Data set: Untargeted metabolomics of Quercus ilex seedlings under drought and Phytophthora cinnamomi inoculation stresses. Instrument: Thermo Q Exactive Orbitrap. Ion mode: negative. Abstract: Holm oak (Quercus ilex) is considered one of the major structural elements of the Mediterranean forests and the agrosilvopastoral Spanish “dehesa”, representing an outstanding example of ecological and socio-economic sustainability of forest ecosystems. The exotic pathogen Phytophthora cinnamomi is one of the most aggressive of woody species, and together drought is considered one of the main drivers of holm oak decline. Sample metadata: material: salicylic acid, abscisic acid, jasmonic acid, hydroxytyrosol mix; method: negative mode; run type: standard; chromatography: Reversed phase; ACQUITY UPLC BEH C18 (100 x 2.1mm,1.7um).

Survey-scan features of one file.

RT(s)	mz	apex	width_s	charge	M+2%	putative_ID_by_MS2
199	297.9780	1.7e6	7	1	-
202	78.9590	4.3e6	5	-	-
202	142.9750	1.5e6	6	-	-
203	112.9820	2.6e6	29	-	-
203	151.0400	2.3e6	17	-	-	C8H7O3-
206	113.9888	7.4e6	29	-	-
206	151.0400	2.9e6	4	1	-	C8H7O3-
206	96.9601	1.3e6	10	-	-
208	78.9590	4.4e6	6	-	-
208	142.9750	1.3e6	3	-	-
209	96.9696	5.1e7	11	-	-
209	112.9819	2.9e6	11	-	-
212	78.9590	4.5e6	7	-	-
212	112.9818	3.0e6	13	-	-
212	117.9286	2.1e6	8	-	-
212	142.9750	1.4e6	4	-	-
213	113.9888	7.3e6	13	-	-
214	167.0349	2.2e6	5	1	-	C8H7O4-
217	91.0037	5.8e6	50	-	-
218	112.9821	2.9e6	9	-	-
219	96.9696	4.8e7	11	-	-
219	78.9590	4.3e6	5	-	-
223	113.9888	6.7e6	3	-	-
224	100.9336	4.1e6	49	-	-
224	78.9590	4.1e6	6	-	-
229	113.9888	6.7e6	6	-	-
230	142.9750	1.2e6	6	-	-
231	96.9695	4.9e7	8	-	-
231	112.9897	2.5e6	114	-	-
235	112.9820	3.1e6	27	-	-
237	96.9695	4.5e7	8	-	-
238	100.9335	4.4e6	7	-	-
238	112.9815	2.6e6	20	-	-
240	91.0036	5.7e6	7	-	-
240	112.9855	3.4e8	65	1	-
244	112.9818	2.9e6	24	-	-
244	100.9335	4.9e6	7	-	-
244	259.1185	1.5e6	4	-	-	C12H19O6-
248	96.9695	4.3e7	18	-	-
251	113.9887	7.7e6	14	-	-
251	100.9335	5.1e6	6	-	-
251	78.9590	3.9e6	7	-	-
251	112.9822	3.0e6	10	-	-
259	78.9590	3.6e6	3	-	-
260	100.9335	5.7e6	9	-	-
261	110.9758	1.3e6	54	-	-
262	142.9750	1.2e6	7	-	-
262	91.0036	5.5e6	36	-	-
266	78.9590	3.7e6	11	-	-
269	115.9205	1.2e6	72	-	-
274	96.9696	4.0e7	9	-	-
274	112.9896	2.3e6	11	-	-
275	112.9816	2.9e6	13	-	-
275	195.0298	2.8e6	3	1	-
276	112.9817	3.3e6	26	-	-
278	110.9758	1.5e6	14	-	-
279	96.9695	4.1e7	10	-	-
279	113.9887	7.6e6	21	-	-
281	91.0036	5.0e6	9	-	-
281	78.9590	3.7e6	9	-	-
281	112.9822	3.4e6	15	-	-
287	96.9696	4.0e7	13	-	-
287	78.9590	3.6e6	8	-	-
287	110.9758	1.6e6	6	-	-
288	137.0243	1.9e6	42	-	-	C7H5O3-
288	243.1236	1.6e6	5	1	-
290	345.1341	1.4e6	3	1	-	C19H21O6-
292	78.9590	3.4e6	4	-	-
294	96.9695	3.8e7	27	-	-
294	91.0036	4.7e6	7	-	-
294	137.0243	2.4e6	10	-	-	C7H5O3-
294	223.0975	1.4e6	3	1	-
295	113.9887	7.3e6	15	-	-
295	78.9590	3.4e6	9	-	-
295	131.0712	1.4e6	3	-	-
296	100.9335	7.1e6	28	-	-
296	112.9816	2.7e6	12	-	-
297	110.9758	1.6e6	7	-	-
298	91.0036	5.7e6	13	-	-
303	110.9758	1.7e6	6	-	-
304	112.9820	2.8e6	13	-	-
306	100.9335	7.7e6	11	-	-
306	113.9887	6.9e6	4	-	-
307	137.0243	2.9e6	13	-	-	C7H5O3-
308	345.1341	5.2e6	3	1	-
308	78.9590	3.2e6	3	-	-
309	113.9887	7.0e6	3	-	-
309	225.1132	1.6e7	4	1	-
309	293.1007	1.7e6	4	1	-	C13H18NaO6-
313	78.9590	3.5e6	11	-	-
313	117.9286	2.4e6	111	-	-
314	112.9822	3.0e6	10	-	-
314	112.9815	2.8e6	15	-	-
317	110.9758	2.0e6	15	-	-
319	113.9887	7.5e6	13	-	-
319	91.0036	5.0e6	30	-	-
321	100.9335	8.6e6	14	-	-
321	137.0243	4.6e6	16	-	-	C7H5O3-
321	110.9758	1.9e6	3	-	-
324	112.9822	2.9e6	8	-	-
326	78.9590	3.1e6	7	-	-
330	113.9887	7.4e6	10	-	-
330	691.2756	2.5e6	2	-	-	C38H43O12-
330	112.9896	2.3e6	67	-	-
330	445.0595	1.5e6	3	1	-
331	345.1343	9.5e7	4	1	3
331	391.1398	1.5e7	4	1	3	C20H23O8-
331	413.1217	1.3e7	4	1	4	C20H22NaO8-
331	459.1273	1.0e7	2	1	-
331	443.1112	8.7e6	4	1	4	C19H24O10P-
331	481.1091	3.8e6	4	1	-
331	465.0930	2.9e6	4	1	-	C19H23NaO10P-
331	384.9351	2.7e6	5	1	-
331	381.1109	1.4e6	3	-	-
333	78.9590	3.1e6	8	-	-
334	96.9695	3.3e7	11	-	-
335	110.9758	2.0e6	11	-	-
337	137.0243	6.8e6	14	-	-	C7H5O3-
339	347.1498	6.3e6	4	1	-
339	112.9816	2.6e6	14	-	-
339	393.1554	1.3e6	4	-	-
340	110.9758	2.0e6	6	-	-
341	137.0243	7.7e6	4	-	-	C7H5O3-
342	113.9887	7.4e6	5	-	-
343	130.9441	4.3e6	66	-	-
344	78.9590	3.1e6	9	-	-
344	96.9695	3.3e7	14	-	-
344	100.9335	1.0e7	24	-	-
344	137.0243	7.9e6	4	-	-	C7H5O3-
344	113.9887	7.8e6	13	-	-
347	115.9205	2.3e6	73	1	-
348	91.0036	4.3e6	4	-	-
348	110.9757	2.2e6	4	-	-
351	78.9590	3.0e6	8	-	-
354	137.0243	9.7e6	9	-	-
355	91.0036	4.5e6	10	-	-
357	96.9695	3.1e7	7	-	-
357	130.9441	5.0e6	17	-	-
357	117.9286	2.5e6	42	-	-
357	101.9337	1.6e6	85	1	-
359	93.0343	5.5e6	3	1	-
360	137.0243	3.3e8	4	1	1
360	297.0379	3.9e7	3	1	2
360	272.9993	2.1e7	5	1	1
360	205.0117	1.5e7	5	1	-	C8H6NaO5-
360	256.9832	6.2e6	4	1	-
360	281.9467	3.9e6	3	1	-
360	235.0012	2.8e6	4	1	-
360	222.0019	1.8e6	5	1	-
360	324.9704	1.6e6	5	1	-
360	266.9822	1.6e6	4	-	-
360	236.9495	1.6e6	5	-	-
360	290.9578	1.4e6	5	1	-
360	327.9673	1.2e6	3	-	-
360	219.9467	1.2e6	5	-	-
361	113.9888	7.3e6	7	-	-
362	91.0036	4.2e6	10	-	-
364	78.9590	2.9e6	7	-	-
364	112.9817	2.8e6	24	-	-
364	110.9758	2.5e6	11	-	-
365	96.9696	3.1e7	9	-	-
366	113.9887	7.5e6	13	-	-
366	221.9467	4.7e6	303	-	-
366	112.9816	3.3e6	25	-	-
366	110.9758	2.6e6	4	-	-
371	78.9590	2.9e6	3	-	-
374	91.0036	5.1e6	29	-	-
375	130.9441	5.3e6	15	-	-
376	78.9590	2.9e6	10	-	-
382	263.1287	2.8e6	3	1	-
383	78.9590	2.6e6	6	-	-
388	187.0975	4.8e6	4	1	-	Azelaic acid, C9H16O4 [M-H]-
390	96.9696	2.8e7	11	-	-
390	113.9887	7.5e6	10	-	-
392	100.9335	1.4e7	34	-	-
392	112.9820	3.1e6	5	-	-
392	110.9758	2.9e6	35	-	-
396	112.9818	3.5e6	13	-	-
396	78.9590	2.8e6	6	-	-
399	117.9286	2.8e6	60	-	-
399	254.9264	2.3e6	42	-	-
400	78.9590	2.6e6	16	-	-
400	322.9136	1.2e6	41	-	-
401	96.9695	2.7e7	9	-	-
403	166.9936	2.8e6	9	1	-
403	154.9736	1.9e6	9	-	-
404	263.1289	2.4e8	3	1	1
404	331.1163	3.2e7	3	1	2
404	153.0920	2.3e7	3	1	-
404	527.2647	1.3e7	3	1	-
404	361.1057	1.1e7	3	1	3
404	399.1035	8.9e6	3	1	3
404	309.1343	7.9e6	3	1	-
404	219.1389	7.7e6	3	1	-
404	383.0875	5.1e6	3	1	-
404	549.2466	4.9e6	3	1	-
404	377.1214	3.5e6	3	1	-
404	363.0540	3.4e6	3	1	-
404	152.0842	2.9e6	3	-	-
404	151.0763	2.7e6	3	1	-
